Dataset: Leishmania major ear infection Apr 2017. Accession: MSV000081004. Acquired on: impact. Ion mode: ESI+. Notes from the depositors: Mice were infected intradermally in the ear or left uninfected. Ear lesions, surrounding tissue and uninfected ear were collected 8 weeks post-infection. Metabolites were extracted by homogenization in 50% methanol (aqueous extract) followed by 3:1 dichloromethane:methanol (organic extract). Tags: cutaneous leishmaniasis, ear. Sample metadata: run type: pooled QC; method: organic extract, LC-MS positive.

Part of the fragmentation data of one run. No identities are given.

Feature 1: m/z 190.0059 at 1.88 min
<masses>84.967 102.976 106.075 125.996 121.973 129.070 146.986 172.974 154.968 109.099 134.928 138.963 137.016 144.002 120.910 161.006 184.953 79.029 158.987 90.956</masses>
<heights>100 22 9 8 8 7 7 7 6 6 5 5 5 5 4 4 4 4 4 3</heights>

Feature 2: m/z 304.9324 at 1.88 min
<masses>263.907 245.897 264.906 265.916 227.204 152.953 237.879 142.980 208.941 281.923 261.914 248.944 230.939 232.906 227.891 234.929 266.941 121.105 99.098 180.894 217.896 234.905 84.083 130.095 83.057 135.035 183.985 203.934 219.876 270.029 190.883 191.944 254.920 263.703 264.973 134.083</masses>
<heights>100 19 11 10 9 8 8 8 8 7 7 7 6 6 6 6 6 5 5 5 5 5 5 5 4 4 4 4 4 4 4 4 4 4 4 3</heights>

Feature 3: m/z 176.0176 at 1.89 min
<masses>84.965 156.966 79.004 97.013 97.002 152.956 158.968 120.959 102.974 170.963 78.991 88.959 173.974 149.035 138.961 95.013 85.992 138.987 113.014 100.996 106.996 105.956 108.000 135.011 117.008 116.993 89.956 90.954 134.947 116.978 157.968 137.047 122.960 143.954</masses>
<heights>100 92 53 51 46 38 36 33 31 26 23 23 18 18 17 17 16 15 15 14 14 13 13 13 12 12 11 11 11 10 9 8 7 6</heights>

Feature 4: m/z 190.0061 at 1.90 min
<masses>84.967 186.941 120.986 102.977 121.973 174.987 115.993 124.997 162.139 148.954 130.961 75.963 167.925 170.976 168.935 128.950 74.938 125.063 152.957 126.971</masses>
<heights>100 14 12 11 10 8 7 6 6 6 5 5 5 5 5 4 4 3 3 2</heights>

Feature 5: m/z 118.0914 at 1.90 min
<masses>104.002 118.092 94.999 85.993 97.002 113.006 105.005 76.988 84.987 116.005 102.085 75.953 98.002 79.007 80.950</masses>
<heights>100 41 28 23 22 19 12 8 8 7 7 6 5 4 2</heights>

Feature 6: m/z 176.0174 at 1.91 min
<masses>156.968 84.967 79.004 170.968 163.969 138.956 158.972 78.990 88.959 152.959 125.008 106.998 134.943 99.009 129.984 130.015 142.942 168.977 119.970 130.982 117.985 90.953 143.987 151.013 151.074 97.018 95.017 139.971 167.030 102.977 120.091 152.118 168.958 91.005 96.014 103.982</masses>
<heights>100 82 17 17 17 14 14 14 13 12 11 11 9 8 8 7 7 7 7 6 6 6 6 6 6 6 6 6 6 5 5 5 5 5 5 5</heights>

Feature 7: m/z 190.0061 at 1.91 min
<masses>84.967 152.961 102.975 178.929 186.935 168.932 94.995 174.986 147.068 166.993 141.046 173.001 120.968 79.000 140.971 95.958 121.973 177.005 113.970 100.956 132.999 137.031 85.970 88.961 162.014</masses>
<heights>100 32 19 17 12 9 8 8 8 8 8 7 7 7 7 6 6 6 6 5 5 5 5 5 4</heights>

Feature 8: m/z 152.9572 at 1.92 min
<masses>152.957 134.947 79.004 104.002 97.009 113.013 110.986 89.948 125.006 128.993 136.956 106.999 99.007 108.089 142.988 91.059 95.082 125.032 118.950 92.956 91.956 136.933</masses>
<heights>100 65 37 35 28 23 16 15 15 14 14 13 12 12 12 12 11 11 10 10 8 6</heights>

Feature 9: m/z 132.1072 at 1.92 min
<masses>84.967 104.003 86.102 102.976 124.979 90.960 105.002 97.049 94.997 78.991 88.961 106.969 105.971 128.993 107.024 123.018</masses>
<heights>100 17 17 14 12 7 5 4 4 4 3 3 3 3 3 3</heights>

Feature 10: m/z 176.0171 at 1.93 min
<masses>84.967 156.966 170.965 152.955 158.977 138.965 134.949 106.996 88.959 102.976 125.004 101.000 103.999 119.002 120.981 149.016 153.957 97.013 95.016 79.006 115.013 136.960 166.962 135.984 107.955 124.124 164.938 96.993 89.945 142.992 150.958 154.013 157.964 83.987 90.952 135.927</masses>
<heights>100 42 13 12 11 11 9 8 8 8 8 7 7 6 6 6 6 6 5 5 5 5 5 4 4 4 4 4 4 4 4 4 4 3 3 3</heights>

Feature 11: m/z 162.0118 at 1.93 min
<masses>142.989 133.986 84.965 143.997 124.980 152.954 103.992 115.012 115.973 102.975 116.982 113.009 106.967 142.885 97.001 125.996 135.977 137.987 90.954 94.998 84.087 133.893 134.946 135.134 98.004 136.936 142.937 110.979 128.991 118.026</masses>
<heights>100 43 30 13 12 12 11 8 8 7 7 7 6 6 6 6 6 5 5 5 5 5 5 5 4 4 4 4 3 3</heights>

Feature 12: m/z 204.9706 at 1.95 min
<masses>118.071 84.966 143.078 144.086 132.086 182.986 138.995 157.005 174.990 176.992 175.991 170.064 115.060 146.062 164.982 125.997 136.959 142.069 173.002 130.070 97.013 135.000 97.001 155.979 156.977 90.955 102.976 188.982 146.975 79.003 168.926 158.006 170.965 117.065 91.059 120.986</masses>
<heights>100 77 57 51 39 35 32 31 31 31 31 30 27 26 25 24 24 24 24 22 22 20 20 19 19 19 19 19 18 17 17 17 17 16 16 15</heights>

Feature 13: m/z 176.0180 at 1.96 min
<masses>156.965 84.968 102.979 158.974 88.958 97.014 125.010 116.937 138.970 78.991 152.955 170.965 115.014 157.969 100.996 173.958 90.954 173.002 120.959 123.015 136.951 133.982 144.006 123.028 108.047 135.003 172.973 95.093 138.954 104.014 116.991 85.968 131.084 139.953 170.021 107.953</masses>
<heights>100 84 57 57 46 45 33 30 30 29 25 24 21 21 20 19 18 18 17 17 16 16 16 15 15 15 15 14 14 12 12 11 11 11 11 11</heights>

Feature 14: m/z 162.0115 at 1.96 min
<masses>142.990 133.986 84.966 97.002 152.956 103.999 132.011 143.993 97.968 115.967 123.009 128.995 118.936 116.976 75.963 136.948 78.994 116.054 117.931 131.005 88.960 102.975 118.972 134.987 74.980 86.961 92.950 116.151</masses>
<heights>100 39 15 11 10 10 10 10 6 5 5 5 5 5 5 5 4 4 4 4 4 4 4 4 3 3 3 3</heights>

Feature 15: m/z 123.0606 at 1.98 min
<masses>80.057 123.061 104.003 79.006 94.996 78.041 97.000 76.986 102.959 106.971 93.041 84.964 96.979 81.054 97.054 90.956 101.006 116.006 96.050 80.990 116.974 97.014 86.995</masses>
<heights>100 66 50 27 25 18 16 13 12 12 12 11 10 10 10 9 9 9 8 8 8 7 6</heights>

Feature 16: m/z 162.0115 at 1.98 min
<masses>142.990 133.986 104.002 84.967 115.975 116.956 104.044 97.001 134.051 145.960 138.014 81.084 79.006 85.994 115.008 94.998 117.018 118.945 90.950 152.955 143.176 124.980 135.950 142.964 136.956 144.043 102.962 91.060 98.979 116.936 133.010 143.988 147.000 78.992 110.982 97.997</masses>
<heights>100 43 23 17 11 8 7 7 6 6 5 5 5 5 5 5 5 5 4 4 4 4 4 4 4 4 3 3 3 3 3 3 3 3 3 3</heights>

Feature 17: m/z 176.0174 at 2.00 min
<masses>84.966 158.973 102.978 156.971 138.956 78.990 79.002 152.958 135.000 142.989 144.985 165.978 79.062 100.996 132.964 171.966 107.008 136.016 152.998 166.975 110.966 111.119 88.959 121.012 128.970 133.990 95.029 134.948 147.097 120.936 158.098 93.029 161.124 170.967 120.983 163.038</masses>
<heights>100 42 37 36 28 20 19 19 14 13 13 13 12 11 10 10 10 10 10 10 9 9 9 9 9 9 8 8 8 8 8 7 7 7 7 7</heights>

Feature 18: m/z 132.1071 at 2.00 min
<masses>84.967 104.002 95.000 86.104 102.976 124.978 96.998 104.999 86.993 103.066 126.981 99.004 115.056 118.986 115.971 120.984 85.995 105.858 85.032</masses>
<heights>100 24 17 15 15 14 9 7 5 5 5 4 4 4 4 4 3 3 2</heights>

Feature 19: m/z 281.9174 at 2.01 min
<masses>263.907 281.921 227.885 248.944 245.902 237.891 239.938 84.966 268.900 270.914 142.130 219.064 140.997 230.929 278.905 269.920 235.950 85.091 123.088 223.946 258.081 92.958 228.926 261.914 105.076 134.945 170.964 234.909 277.909 234.994 262.918 163.030 238.886 115.012 252.947 83.986</masses>
<heights>100 22 18 14 11 10 10 8 7 6 6 6 6 6 6 5 5 5 5 5 5 5 5 5 5 5 5 5 5 4 4 4 4 4 4 4</heights>

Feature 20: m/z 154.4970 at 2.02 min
<masses>142.988 133.984 134.945 124.979 97.000 104.001 108.088 125.994 135.002 135.068 152.957 110.981 117.948 137.037 133.905 118.946 135.950 115.934 146.996 78.991 136.115 79.002 140.884 136.079 136.944 100.029 123.021 152.993 96.032 115.973 143.166</masses>
<heights>100 61 16 14 14 13 10 9 9 9 9 8 7 7 6 6 6 6 6 6 6 5 5 5 5 5 4 4 4 4 3</heights>

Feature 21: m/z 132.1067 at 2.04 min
<masses>84.967 104.005 102.975 86.103 124.979 104.980 94.996 85.973 108.992 104.909 78.992 116.062 120.993 105.000 116.934 87.107 90.980</masses>
<heights>100 13 11 11 9 5 5 5 5 5 4 4 4 4 3 3 3</heights>

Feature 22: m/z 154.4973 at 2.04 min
<masses>142.990 133.985 152.958 78.993 115.973 151.992 97.001 104.001 118.989 98.055 134.950 108.991 127.976 94.994 99.008 124.979 142.955 149.969 125.010 141.058 89.944 115.012 125.998 116.938 135.951 113.992 145.004 128.990 140.990 110.978 113.002 143.858</masses>
<heights>100 25 11 8 8 8 6 6 6 6 6 5 5 5 4 4 4 4 4 4 4 4 4 4 4 3 3 3 3 3 3 2</heights>

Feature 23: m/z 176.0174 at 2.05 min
<masses>84.966 156.966 97.004 106.999 102.976 138.962 135.001 140.961 88.989 172.964 152.960 142.990 125.008 85.973 154.957 78.993 143.988 122.950 144.096 157.967 116.938 136.001 92.953 158.952 103.981 104.003 139.955 100.999 118.999 131.077 173.936 107.959 118.945 164.981 170.924 134.947</masses>
<heights>100 40 24 21 20 15 15 14 13 11 10 9 8 8 7 6 6 6 6 6 5 5 5 5 5 5 5 4 4 4 4 4 4 4 4 4</heights>

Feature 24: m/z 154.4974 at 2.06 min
<masses>142.989 133.986 104.001 124.977 134.946 152.958 96.999 106.945 115.977 134.081 115.012 134.824 90.952 85.989 136.001 146.972 105.002 86.995 74.938 81.007 94.997 124.056 106.969 98.980 106.010 119.010 86.013 135.001 128.996 141.059 110.980 142.964</masses>
<heights>100 77 31 15 13 12 11 7 7 7 7 7 7 6 5 5 5 5 5 5 4 4 4 4 4 4 4 4 4 4 3 3</heights>

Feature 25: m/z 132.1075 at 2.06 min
<masses>84.967 102.976 120.984 104.004 124.980 94.994 96.998 111.971 115.975 90.955 102.950 113.067 118.016 88.057 91.020 100.953 99.009 115.008 106.070 113.967 128.961</masses>
<heights>100 38 21 18 10 7 6 5 5 5 5 4 4 4 4 4 3 3 3 3 3</heights>

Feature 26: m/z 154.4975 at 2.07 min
<masses>142.990 133.985 104.002 152.958 124.978 107.955 115.975 94.996 116.938 99.015 98.980 125.992 127.947 107.130 97.003 135.949 106.970 100.031 91.954 143.993 128.996 105.007 134.946 106.031 109.109 126.976 146.998 82.033 132.962</masses>
<heights>100 92 26 19 16 12 11 11 9 7 7 6 6 6 6 6 5 5 5 5 5 4 4 4 4 4 4 3 3</heights>

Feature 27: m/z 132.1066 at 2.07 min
<masses>84.967 102.977 104.001 120.986 85.093 86.990 108.024 124.976 106.002 99.009 124.950 123.009 115.973 92.956 85.971 86.104 104.903</masses>
<heights>100 17 14 11 7 7 7 7 7 6 6 6 6 5 4 4 4</heights>

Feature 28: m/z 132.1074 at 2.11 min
<masses>84.967 102.976 104.001 86.102 105.002 115.974 124.964 93.029 94.997 86.066 95.054 107.000 97.997 123.016 86.971 96.994 74.941 85.994 120.984 108.994 85.974 110.930 100.943</masses>
<heights>100 25 25 15 9 8 7 7 6 6 6 6 5 5 5 5 5 4 4 4 3 3 2</heights>

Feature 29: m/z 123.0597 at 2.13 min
<masses>123.059 80.056 97.003 97.017 95.984 84.967 98.999 115.974 104.002</masses>
<heights>100 37 36 20 13 13 12 8 7</heights>

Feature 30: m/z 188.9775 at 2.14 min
<masses>84.966 144.003 102.976 140.002 152.954 103.059 159.009 124.008 184.934 100.992 119.033 178.924 163.944 113.969 87.951 91.951 174.979 136.959 74.959 118.069 148.976 88.959 103.970 120.087 165.011 133.039</masses>
<heights>100 13 10 9 9 8 7 6 6 6 6 6 5 5 5 5 5 4 4 4 4 4 3 3 3 3</heights>
